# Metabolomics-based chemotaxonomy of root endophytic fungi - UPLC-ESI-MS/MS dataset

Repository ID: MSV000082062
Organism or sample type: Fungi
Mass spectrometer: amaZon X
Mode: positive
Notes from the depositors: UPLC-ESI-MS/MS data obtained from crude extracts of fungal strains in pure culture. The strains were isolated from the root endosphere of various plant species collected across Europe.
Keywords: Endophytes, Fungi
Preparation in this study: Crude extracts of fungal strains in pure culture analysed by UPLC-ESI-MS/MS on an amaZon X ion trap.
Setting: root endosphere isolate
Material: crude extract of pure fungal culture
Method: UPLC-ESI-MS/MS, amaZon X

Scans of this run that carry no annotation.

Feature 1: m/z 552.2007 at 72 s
357.977(3)
386.000(78)
386.981(100)
388.000(28)
389.071(3)
477.208(3)
478.190(2)

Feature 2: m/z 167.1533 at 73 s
109.069(20)
121.148(14)
124.021(85)
124.989(100)
147.147(70)
164.834(44)

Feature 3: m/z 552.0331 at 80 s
310.182(13)
386.033(67)
387.029(100)
388.013(19)
426.923(10)
477.115(18)
487.988(6)
489.063(8)
532.657(7)
534.124(7)

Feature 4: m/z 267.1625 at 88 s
222.893(12)
224.926(18)
225.136(17)
231.024(18)
237.000(11)
237.988(12)
247.200(81)
249.051(100)
251.022(16)
255.911(23)

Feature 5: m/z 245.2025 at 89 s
120.049(97)
131.082(16)
161.044(13)
187.091(14)
201.055(15)
209.031(56)
217.074(67)
225.066(19)
227.081(100)
233.928(13)

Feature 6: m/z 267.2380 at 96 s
163.084(11)
205.010(13)
221.110(11)
225.039(38)
225.281(22)
238.966(13)
246.959(18)
247.183(28)
249.054(100)
251.043(10)

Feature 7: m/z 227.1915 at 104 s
131.112(10)
145.070(8)
147.032(27)
149.048(18)
165.077(10)
167.048(12)
173.080(10)
183.089(20)
191.085(58)
209.071(100)

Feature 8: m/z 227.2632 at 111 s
109.137(11)
147.055(21)
149.121(9)
151.074(8)
167.058(10)
173.087(12)
183.027(39)
191.044(69)
207.264(12)
209.126(100)

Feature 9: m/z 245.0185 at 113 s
120.071(100)
121.143(15)
144.139(12)
186.163(41)
191.037(14)
199.139(14)
209.050(48)
217.060(51)
226.121(13)
227.047(44)

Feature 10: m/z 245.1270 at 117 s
120.117(100)
143.166(36)
161.158(22)
173.033(34)
186.187(93)
187.231(30)
209.072(63)
217.076(75)
226.023(27)
227.058(37)

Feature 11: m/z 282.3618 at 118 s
136.998(11)
149.099(21)
163.117(10)
177.176(15)
245.215(22)
247.210(100)
248.237(20)
263.197(33)
265.219(73)
266.162(13)

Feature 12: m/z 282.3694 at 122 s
135.077(27)
149.119(21)
163.068(19)
177.078(20)
245.208(18)
247.179(100)
248.233(17)
263.117(27)
265.267(97)
266.127(20)

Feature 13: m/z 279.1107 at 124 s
119.084(43)
157.069(54)
176.966(50)
217.153(42)
243.084(66)
259.149(82)
261.167(100)
262.067(42)
263.893(59)
264.134(62)

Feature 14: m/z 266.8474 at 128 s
113.109(21)
114.089(76)
131.096(41)
205.075(36)
206.099(100)
223.091(29)
247.064(38)
247.267(14)
247.967(11)
249.086(12)

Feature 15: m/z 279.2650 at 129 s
157.077(45)
171.056(28)
173.174(18)
177.055(20)
179.066(25)
208.034(28)
241.124(20)
243.131(50)
261.096(35)
264.025(100)

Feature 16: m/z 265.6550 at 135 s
113.120(20)
114.093(63)
131.120(68)
205.119(44)
206.077(100)
207.044(12)
223.133(48)
229.175(11)
247.104(57)
248.260(11)

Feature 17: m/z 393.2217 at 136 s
148.942(31)
173.074(15)
249.160(15)
267.144(40)
268.130(100)
269.127(54)
373.939(13)
375.247(23)
376.330(16)
377.353(22)

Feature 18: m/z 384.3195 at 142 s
320.143(4)
322.151(70)
323.092(15)
324.053(3)
348.150(6)
366.134(100)
367.124(21)
368.149(4)

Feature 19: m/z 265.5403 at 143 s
114.108(94)
131.102(36)
205.067(62)
206.102(100)
207.122(7)
223.129(43)
224.136(9)
247.039(33)
247.287(7)
248.099(7)

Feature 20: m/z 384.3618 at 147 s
158.083(2)
302.151(3)
320.156(3)
322.139(58)
323.135(16)
348.159(3)
366.131(100)
367.122(19)
368.157(2)

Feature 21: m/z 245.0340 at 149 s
120.082(100)
186.226(76)
187.128(13)
201.016(18)
209.015(21)
215.042(14)
217.085(82)
225.130(29)
227.053(57)
243.225(11)

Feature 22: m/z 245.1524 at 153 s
120.064(100)
181.045(13)
197.045(14)
199.054(13)
209.118(28)
215.082(30)
217.091(92)
226.077(16)
227.024(34)
228.116(14)

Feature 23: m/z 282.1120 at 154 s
135.137(23)
149.133(21)
163.131(18)
177.081(19)
212.230(9)
219.209(9)
245.148(11)
247.220(100)
263.192(54)
265.161(100)

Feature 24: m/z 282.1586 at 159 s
121.074(13)
139.117(12)
149.090(12)
163.098(24)
177.093(13)
191.126(15)
245.093(15)
247.188(100)
263.159(32)
265.227(55)

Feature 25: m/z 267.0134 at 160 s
114.092(27)
131.092(22)
146.998(39)
177.090(31)
206.171(40)
219.094(24)
247.239(98)
248.134(38)
249.051(100)
257.203(27)

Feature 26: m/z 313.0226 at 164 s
123.081(31)
132.960(29)
137.077(35)
145.047(32)
237.266(82)
251.988(25)
293.164(100)
294.099(30)
295.146(35)
297.137(42)

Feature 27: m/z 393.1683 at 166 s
149.002(39)
225.063(21)
251.103(25)
267.107(44)
268.096(100)
269.110(42)
335.149(27)
376.086(20)
376.276(25)
377.180(45)

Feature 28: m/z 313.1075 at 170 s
123.059(41)
133.099(100)
137.057(47)
219.120(41)
237.209(56)
253.121(67)
259.178(40)
272.883(37)
279.315(77)
295.052(57)

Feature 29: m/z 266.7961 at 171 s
157.148(28)
174.902(20)
206.112(33)
218.992(21)
230.065(27)
247.074(100)
248.268(20)
249.072(58)
251.105(30)
264.053(23)

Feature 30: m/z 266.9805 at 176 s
114.139(34)
133.022(37)
177.030(19)
183.053(23)
190.994(21)
209.019(20)
247.038(100)
247.222(37)
248.019(35)
248.942(44)

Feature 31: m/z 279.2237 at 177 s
157.042(81)
170.085(50)
171.109(38)
206.991(53)
208.080(56)
221.067(32)
243.121(28)
259.123(33)
260.962(38)
264.119(100)

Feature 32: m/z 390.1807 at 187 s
148.975(4)
154.116(5)
326.127(9)
344.170(24)
345.173(6)
354.130(26)
355.137(6)
370.188(5)
372.167(100)
373.123(20)

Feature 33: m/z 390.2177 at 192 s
149.034(7)
308.147(4)
326.200(7)
344.065(4)
354.156(41)
355.198(4)
370.139(7)
371.156(7)
372.151(100)
373.208(22)

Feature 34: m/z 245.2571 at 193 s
120.089(100)
173.053(18)
186.194(86)
186.963(24)
209.061(45)
213.886(17)
215.155(22)
217.059(97)
224.976(23)
227.035(49)

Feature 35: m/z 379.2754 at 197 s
136.054(75)
157.156(30)
171.105(50)
251.136(43)
268.027(40)
332.107(23)
334.108(70)
360.123(57)
361.087(100)
361.972(24)

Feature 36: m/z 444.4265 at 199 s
171.116(7)
310.096(10)
357.212(8)
380.175(18)
381.123(14)
425.158(30)
426.175(100)
427.173(63)
428.216(12)
429.083(7)

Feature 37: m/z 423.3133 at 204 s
325.897(25)
361.047(26)
363.060(28)
379.046(100)
396.092(27)
402.866(28)
404.170(30)
405.139(61)
406.264(58)
407.264(33)

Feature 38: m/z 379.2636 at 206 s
248.044(30)
252.120(37)
332.984(22)
334.123(43)
344.803(23)
352.041(22)
359.088(26)
360.204(23)
361.095(100)
362.250(39)

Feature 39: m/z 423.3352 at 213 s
153.991(24)
183.928(24)
350.053(46)
373.085(23)
379.082(100)
400.151(27)
404.020(23)
404.983(30)
406.073(27)
407.144(28)

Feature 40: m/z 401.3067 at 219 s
133.082(100)
145.091(49)
177.087(60)
189.050(41)
195.080(45)
251.084(75)
295.134(46)
313.126(43)
357.172(66)
382.136(73)

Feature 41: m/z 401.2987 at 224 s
133.075(100)
145.094(54)
251.080(59)
295.150(58)
313.121(60)
357.176(56)
363.159(44)
364.125(61)
382.123(71)
383.169(62)

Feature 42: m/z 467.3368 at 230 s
305.941(22)
361.023(27)
361.247(23)
376.869(23)
379.105(35)
405.207(29)
423.186(100)
427.115(20)
448.203(49)
449.068(31)

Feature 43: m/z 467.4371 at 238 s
318.146(11)
331.991(7)
335.112(16)
361.108(21)
369.147(7)
379.035(16)
403.240(16)
405.115(15)
423.166(100)
423.355(12)

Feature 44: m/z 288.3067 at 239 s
118.058(47)
153.096(3)
224.142(2)
252.102(11)
270.154(100)
271.116(7)

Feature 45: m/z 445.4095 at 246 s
133.059(100)
145.094(34)
177.054(64)
215.111(36)
251.110(31)
295.087(28)
357.131(48)
401.209(40)
426.109(89)
427.165(83)

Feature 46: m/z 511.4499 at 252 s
185.147(20)
311.084(25)
338.083(19)
422.066(49)
423.194(28)
449.239(45)
465.989(20)
467.240(100)
485.055(19)
495.053(19)

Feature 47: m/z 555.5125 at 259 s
272.993(24)
450.229(19)
465.116(24)
467.172(21)
467.555(22)
474.490(27)
493.084(20)
511.216(100)
512.166(47)
537.307(22)

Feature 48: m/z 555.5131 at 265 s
243.053(25)
264.023(19)
306.960(20)
425.241(25)
431.493(20)
475.209(20)
493.235(28)
511.224(100)
537.173(22)
538.184(46)

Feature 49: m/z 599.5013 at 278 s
362.208(28)
484.055(26)
514.077(31)
534.163(31)
536.127(32)
555.247(93)
556.239(36)
580.208(100)
583.122(25)
591.109(30)

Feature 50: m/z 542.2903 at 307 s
237.063(15)
251.085(23)
316.036(46)
454.085(33)
467.210(28)
468.109(33)
480.112(19)
496.116(30)
524.099(100)
525.107(58)

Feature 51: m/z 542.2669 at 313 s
299.047(16)
313.039(21)
317.071(54)
497.137(9)
506.153(11)
507.056(17)
523.142(35)
524.093(100)
525.123(90)
526.201(14)

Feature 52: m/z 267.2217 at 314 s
140.986(7)
156.866(9)
193.166(12)
208.120(9)
221.235(7)
231.059(34)
232.283(11)
247.135(20)
249.080(100)
250.117(12)

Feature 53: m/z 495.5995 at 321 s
251.064(14)
267.097(16)
269.088(9)
363.124(40)
364.056(12)
461.098(10)
476.200(14)
477.195(25)
478.168(100)
479.165(49)

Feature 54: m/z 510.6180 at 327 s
256.009(19)
282.002(100)
283.046(16)
284.013(35)
408.069(18)
426.109(31)
427.130(16)
492.027(21)
493.125(17)
494.149(59)

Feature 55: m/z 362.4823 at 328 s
105.108(4)
127.101(4)
147.113(8)
175.124(5)
193.071(5)
211.087(7)
248.055(100)
249.049(19)
351.034(9)
353.040(5)

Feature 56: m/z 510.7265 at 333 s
282.009(100)
283.047(20)
284.028(28)
286.047(13)
408.129(15)
409.059(13)
426.116(21)
492.097(32)
493.129(22)
494.137(32)

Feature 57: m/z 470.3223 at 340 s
372.243(31)
388.202(49)
406.195(20)
416.222(33)
434.216(100)
435.215(26)
451.153(26)
452.248(88)
453.182(46)
454.162(27)

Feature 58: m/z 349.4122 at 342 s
175.962(6)
203.968(5)
250.068(7)
285.020(11)
287.139(5)
305.053(4)
314.084(28)
330.137(12)
331.104(100)
332.101(57)

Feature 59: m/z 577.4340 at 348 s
283.164(7)
403.157(18)
489.214(10)
541.270(41)
542.269(17)
543.144(9)
558.125(24)
559.233(100)
560.253(47)
561.285(10)

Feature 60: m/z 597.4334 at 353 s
283.114(41)
297.146(36)
311.116(42)
329.117(51)
441.132(99)
442.162(33)
473.107(39)
561.151(87)
578.225(34)
579.148(100)

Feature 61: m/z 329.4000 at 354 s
149.130(45)
209.103(22)
227.028(21)
229.089(34)
281.997(94)
282.988(23)
300.125(74)
310.091(47)
311.238(100)
315.068(56)

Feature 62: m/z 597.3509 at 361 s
309.131(42)
310.109(9)
559.139(9)
560.244(11)
561.156(11)
562.169(9)
577.161(20)
578.228(100)
579.245(30)
580.175(19)

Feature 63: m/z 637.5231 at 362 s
350.167(12)
351.134(12)
471.267(4)
533.253(5)
549.182(10)
550.148(12)
618.152(8)
619.165(8)
621.235(100)
622.202(11)

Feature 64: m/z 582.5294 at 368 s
182.059(3)
245.101(5)
246.120(6)
341.071(5)
359.144(18)
409.272(3)
471.243(100)
472.205(24)
473.233(2)
564.237(3)

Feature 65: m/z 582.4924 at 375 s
245.046(3)
341.151(7)
342.213(5)
359.188(20)
360.150(4)
453.194(4)
471.229(100)
472.234(20)
473.241(3)
564.229(6)

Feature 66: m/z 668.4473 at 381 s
198.111(100)
199.076(8)
341.179(13)
359.193(10)
397.178(4)
442.180(6)
453.180(5)
471.235(21)
556.289(5)
650.204(6)

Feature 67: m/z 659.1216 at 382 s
316.121(70)
325.120(33)
333.168(100)
355.117(94)
477.247(49)
621.134(25)
639.191(96)
640.178(44)
641.242(60)
642.159(54)

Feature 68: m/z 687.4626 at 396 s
338.212(3)
353.183(4)
355.122(100)
356.152(14)
643.276(8)
667.125(3)
667.409(4)
668.286(8)
669.315(6)
670.199(7)

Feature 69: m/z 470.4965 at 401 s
226.111(19)
236.138(7)
244.096(15)
254.053(14)
264.141(10)
282.129(14)
300.084(35)
434.201(17)
452.230(100)
453.259(22)

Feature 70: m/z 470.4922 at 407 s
226.137(18)
238.100(9)
244.098(15)
254.102(13)
264.146(7)
282.117(18)
300.111(37)
434.204(14)
452.218(100)
453.219(25)

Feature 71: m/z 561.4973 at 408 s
315.140(5)
525.208(6)
526.244(100)
527.231(40)
528.287(8)
542.220(3)
543.247(16)
544.205(61)
545.222(21)
546.256(3)

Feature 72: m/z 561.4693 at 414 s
525.313(6)
526.264(100)
527.250(36)
528.305(7)
543.269(16)
544.235(56)
545.238(17)
546.176(4)

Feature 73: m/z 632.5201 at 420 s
370.145(11)
388.139(5)
444.180(4)
586.212(4)
596.231(9)
597.248(6)
613.255(14)
614.245(100)
615.220(35)
616.245(9)

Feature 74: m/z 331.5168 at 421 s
171.059(3)
175.094(2)
271.155(2)
272.146(2)
273.129(16)
295.104(5)
312.167(7)
313.182(100)
314.208(17)
316.110(4)

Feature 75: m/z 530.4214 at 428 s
170.063(36)
287.070(100)
304.153(29)
358.129(45)
385.209(49)
386.208(24)
447.189(29)
511.175(28)
512.184(42)
513.134(23)

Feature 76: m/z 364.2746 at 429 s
123.084(15)
148.043(30)
193.999(100)
249.034(26)
251.092(83)
252.077(17)
317.092(25)
328.209(18)
346.159(98)
347.147(52)

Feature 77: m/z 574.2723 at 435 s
177.965(25)
241.088(15)
259.053(17)
330.087(17)
348.106(100)
349.053(17)
528.200(75)
529.221(33)
556.153(35)
558.102(16)

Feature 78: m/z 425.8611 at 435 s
209.084(23)
210.053(11)
361.141(8)
364.172(11)
371.170(19)
372.215(8)
389.166(100)
390.182(27)
407.143(96)
408.181(25)

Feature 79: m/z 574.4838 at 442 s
348.112(40)
511.177(10)
528.224(39)
529.170(100)
530.180(39)
543.729(17)
555.162(18)
556.201(21)
557.150(18)
558.139(12)

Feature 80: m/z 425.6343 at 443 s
209.114(25)
267.128(12)
364.130(12)
388.105(14)
389.158(58)
390.237(14)
406.121(35)
407.198(100)
408.209(26)
409.282(13)

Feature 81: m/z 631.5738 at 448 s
234.991(29)
369.113(32)
387.133(90)
388.121(23)
405.137(64)
443.146(19)
528.118(26)
613.207(57)
614.231(100)
615.265(27)

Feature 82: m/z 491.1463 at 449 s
176.105(23)
211.057(30)
265.132(98)
275.078(27)
321.170(27)
346.195(100)
445.218(37)
471.192(65)
473.196(78)
474.144(25)

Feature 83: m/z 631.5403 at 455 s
387.152(100)
388.164(25)
405.160(64)
406.235(22)
528.201(31)
596.174(23)
612.240(74)
613.228(78)
614.217(60)
615.257(25)

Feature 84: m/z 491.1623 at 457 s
263.082(13)
401.203(14)
427.198(14)
429.176(55)
430.322(15)
445.194(40)
455.316(20)
471.199(31)
473.145(100)
474.179(40)

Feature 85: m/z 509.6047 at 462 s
311.137(6)
346.153(30)
362.173(10)
365.130(8)
410.135(98)
411.140(22)
464.224(18)
465.175(6)
481.221(100)
482.220(23)

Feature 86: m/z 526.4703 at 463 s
282.121(29)
299.103(11)
300.147(74)
338.139(15)
356.135(100)
357.131(16)
491.153(18)
507.174(18)
508.243(83)
509.215(57)

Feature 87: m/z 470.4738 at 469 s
226.091(21)
236.042(9)
244.152(35)
254.094(15)
282.124(14)
300.071(43)
434.281(11)
442.201(13)
452.232(100)
453.228(33)

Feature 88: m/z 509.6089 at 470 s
283.050(11)
311.092(11)
346.065(29)
362.092(20)
410.141(100)
411.149(32)
464.222(31)
481.220(99)
482.269(29)
491.193(26)

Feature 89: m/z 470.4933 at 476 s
226.110(22)
236.089(11)
238.116(12)
244.144(31)
254.084(18)
282.055(15)
300.085(50)
434.160(15)
452.233(100)
453.179(37)

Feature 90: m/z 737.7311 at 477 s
321.125(100)
322.147(10)
493.158(16)
509.187(7)
511.205(16)
512.180(7)
717.298(8)
718.237(15)
719.189(21)
720.230(10)

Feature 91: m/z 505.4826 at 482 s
176.034(19)
279.123(98)
289.106(18)
328.142(25)
335.109(40)
346.162(100)
459.250(32)
487.223(66)
488.276(29)
489.234(51)

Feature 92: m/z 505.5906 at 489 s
279.157(9)
289.116(6)
346.154(10)
459.165(8)
473.200(11)
486.117(6)
487.204(26)
488.191(12)
489.217(100)
490.219(13)

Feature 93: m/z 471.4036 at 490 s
245.163(87)
255.102(19)
301.108(39)
312.168(66)
358.181(35)
425.276(65)
435.259(29)
452.169(36)
453.238(100)
454.291(24)

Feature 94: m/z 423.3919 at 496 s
223.091(26)
277.114(34)
295.135(79)
296.147(28)
351.115(77)
352.144(49)
369.118(100)
370.159(26)
403.166(21)
405.138(41)

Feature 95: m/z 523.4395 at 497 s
299.021(16)
311.108(11)
360.152(22)
361.196(10)
376.130(11)
410.157(39)
424.151(43)
478.221(17)
495.222(100)
496.233(26)

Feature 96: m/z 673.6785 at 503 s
231.043(16)
401.184(19)
411.144(19)
412.210(14)
429.171(100)
430.150(21)
447.180(33)
528.203(34)
627.210(17)
655.221(45)

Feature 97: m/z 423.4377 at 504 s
251.044(25)
295.078(32)
298.805(18)
351.102(55)
369.148(74)
377.260(15)
387.212(86)
404.202(43)
405.197(100)
406.132(18)

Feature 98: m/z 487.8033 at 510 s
191.096(24)
209.082(94)
210.106(13)
243.071(13)
433.152(37)
451.150(100)
452.173(32)
469.139(71)
469.567(11)
470.103(19)

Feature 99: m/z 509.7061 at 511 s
249.068(18)
250.082(6)
251.102(7)
264.986(22)
283.041(54)
353.060(20)
447.180(8)
491.160(100)
492.172(21)
493.182(8)

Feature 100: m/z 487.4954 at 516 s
191.086(41)
209.091(100)
243.049(15)
423.198(28)
433.150(43)
451.103(86)
452.088(23)
468.899(25)
469.183(49)
470.181(12)
